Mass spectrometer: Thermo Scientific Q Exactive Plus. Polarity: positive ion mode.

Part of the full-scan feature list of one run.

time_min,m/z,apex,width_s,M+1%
12.87,386.3256,4.3e5,6,-
12.88,454.2998,3.5e6,4,23
12.88,439.3632,1.2e6,2,-
12.88,200.9951,9.1e5,12,-
12.88,522.3725,7.8e5,5,61
12.88,265.2157,7.5e5,3,-
12.89,415.3195,1.8e6,4,33
12.89,500.3594,8.8e5,5,50
12.89,433.3300,4.8e5,3,-
12.91,244.2266,2.8e6,3,17
12.91,478.3464,8.4e5,5,59
12.91,344.3151,6.5e5,3,-
12.92,227.2000,2.2e6,3,17
12.92,470.3242,1.3e6,4,30
12.92,456.3334,9.3e5,5,56
12.92,526.3568,9.3e5,5,36
12.92,97.9685,7.8e5,34,-
12.92,434.3208,7.3e5,5,47
12.93,112.0176,3.1e6,37,-
12.93,139.9875,2.5e6,36,-
12.93,141.9582,2.3e6,33,-
12.93,110.5214,2.2e6,7,-
12.93,472.3409,1.9e6,5,34
12.93,184.9851,9.5e5,14,-
12.93,109.5213,8.7e5,22,-
12.93,111.5215,6.6e5,16,-
12.93,328.9145,4.4e5,9,-
12.94,109.0221,1.8e6,40,-
12.94,205.0166,1.1e6,15,-
12.94,138.9949,1.0e6,15,-
12.94,141.9830,9.0e5,38,-
12.94,207.0170,5.0e5,58,-
12.94,762.5542,4.4e5,6,48
12.96,346.3308,3.0e6,4,21
12.96,385.3413,2.7e6,4,22
12.96,316.3203,1.7e6,6,19
12.97,631.1407,3.0e6,2,-
12.97,330.3359,2.7e6,3,-
12.97,279.1949,2.0e6,2,-
12.97,626.1847,1.7e6,3,-
